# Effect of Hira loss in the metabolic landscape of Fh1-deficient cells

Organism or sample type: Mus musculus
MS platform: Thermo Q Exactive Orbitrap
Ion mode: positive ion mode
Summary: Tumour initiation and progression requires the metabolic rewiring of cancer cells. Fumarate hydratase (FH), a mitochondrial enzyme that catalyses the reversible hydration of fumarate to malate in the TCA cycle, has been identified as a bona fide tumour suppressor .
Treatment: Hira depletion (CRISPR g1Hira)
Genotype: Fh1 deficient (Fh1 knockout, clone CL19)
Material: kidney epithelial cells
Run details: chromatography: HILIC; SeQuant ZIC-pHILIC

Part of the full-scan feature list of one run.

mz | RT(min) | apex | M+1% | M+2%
258.000 | 9.03 | 4.5e5 | - | -
98.983 | 9.05 | 1.3e6 | - | -
132.087 | 9.05 | 1.0e6 | - | -
132.037 | 9.05 | 6.1e5 | - | -
465.098 | 9.05 | 5.6e5 | - | -
132.085 | 9.06 | 1.6e6 | - | -
428.215 | 9.06 | 7.5e5 | - | -
115.050 | 9.06 | 6.1e5 | - | -
258.144 | 9.06 | 5.9e5 | - | -
325.153 | 9.10 | 1.0e6 | - | -
258.075 | 9.10 | 8.3e5 | - | -
87.079 | 9.10 | 7.4e5 | - | -
258.004 | 9.10 | 7.4e5 | - | -
131.082 | 9.12 | 2.0e6 | - | -
600.266 | 9.12 | 1.3e6 | - | -
72.055 | 9.12 | 7.5e5 | - | -
646.282 | 9.14 | 1.4e6 | - | -
86.095 | 9.14 | 1.4e6 | - | -
258.140 | 9.14 | 1.3e6 | - | -
472.265 | 9.14 | 2.9e5 | - | -
98.983 | 9.16 | 1.9e6 | - | -
258.083 | 9.16 | 1.6e6 | - | -
522.201 | 9.16 | 6.8e5 | - | -
305.084 | 9.18 | 6.7e5 | - | -
86.096 | 9.22 | 1.9e6 | - | -
71.072 | 9.22 | 1.5e6 | - | -
772.314 | 9.22 | 1.1e6 | - | -
726.299 | 9.22 | 8.8e5 | - | -
166.062 | 9.22 | 3.9e5 | - | -
146.081 | 9.22 | 3.0e5 | - | -
128.802 | 9.22 | 2.4e5 | - | -
794.296 | 9.24 | 1.3e6 | - | -
386.168 | 9.24 | 8.4e5 | - | -
296.065 | 9.26 | 1.2e6 | - | -
344.071 | 9.26 | 6.8e5 | - | -
451.187 | 9.26 | 6.8e5 | - | -
748.281 | 9.28 | 1.9e6 | - | -
440.061 | 9.28 | 1.2e6 | - | -
212.079 | 9.28 | 7.2e5 | - | -
97.040 | 9.28 | 3.8e5 | - | -
105.110 | 9.28 | 2.6e5 | - | -
118.086 | 9.29 | 1.2e6 | - | -
86.060 | 9.29 | 6.5e5 | - | -
88.076 | 9.31 | 1.7e6 | - | -
702.266 | 9.31 | 1.1e6 | - | -
102.128 | 9.31 | 1.0e6 | - | -
113.071 | 9.31 | 9.0e5 | - | -
228.123 | 9.31 | 7.3e5 | - | -
316.162 | 9.31 | 6.5e5 | - | -
178.134 | 9.31 | 6.2e5 | - | -
380.173 | 9.31 | 6.1e5 | - | -
258.076 | 9.31 | 6.0e5 | - | -
121.069 | 9.31 | 4.2e5 | - | -
74.097 | 9.33 | 1.7e6 | - | -
109.076 | 9.33 | 4.8e5 | - | -
340.153 | 9.35 | 1.9e6 | - | -
323.174 | 9.35 | 1.5e6 | - | -
213.123 | 9.35 | 8.5e5 | - | -
344.034 | 9.35 | 6.2e5 | - | -
396.168 | 9.35 | 3.4e5 | - | -
212.074 | 9.37 | 4.7e5 | - | -
96.064 | 9.37 | 3.8e5 | - | -
297.159 | 9.37 | 3.5e5 | - | -
212.177 | 9.37 | 2.8e5 | - | -
578.273 | 9.39 | 4.7e5 | - | -
116.071 | 9.39 | 3.8e5 | - | -
426.180 | 9.39 | 2.3e5 | - | -
92.016 | 9.41 | 1.2e6 | - | -
157.074 | 9.41 | 1.1e6 | - | -
339.621 | 9.41 | 6.1e5 | - | -
313.175 | 9.41 | 5.8e5 | - | -
141.113 | 9.41 | 4.9e5 | - | -
151.096 | 9.41 | 3.8e5 | - | -
117.066 | 9.41 | 3.5e5 | - | -
332.185 | 9.41 | 3.4e5 | - | -
188.958 | 9.41 | 3.4e5 | - | -
375.198 | 9.41 | 3.4e5 | - | -
349.153 | 9.41 | 3.0e5 | - | -
537.165 | 9.41 | 2.6e5 | - | -
336.180 | 9.41 | 2.6e5 | - | -
145.985 | 9.41 | 2.4e5 | - | -
382.200 | 9.43 | 1.4e6 | - | -
156.070 | 9.43 | 6.9e5 | - | -
212.112 | 9.43 | 6.4e5 | - | -
111.055 | 9.43 | 5.0e5 | - | -
229.118 | 9.43 | 4.6e5 | - | -
142.086 | 9.43 | 4.4e5 | - | -
141.066 | 9.43 | 4.3e5 | - | -
664.114 | 9.43 | 4.1e5 | - | -
111.074 | 9.43 | 4.0e5 | - | -
684.201 | 9.43 | 3.3e5 | - | -
217.129 | 9.45 | 1.0e6 | - | -
157.097 | 9.45 | 5.0e5 | - | -
394.188 | 9.45 | 4.3e5 | - | -
550.708 | 9.45 | 4.0e5 | - | -
384.220 | 9.45 | 3.8e5 | - | -
312.158 | 9.45 | 3.1e5 | - | -
414.259 | 9.45 | 2.8e5 | - | -
265.165 | 9.45 | 2.7e5 | - | -
243.137 | 9.45 | 2.5e5 | - | -
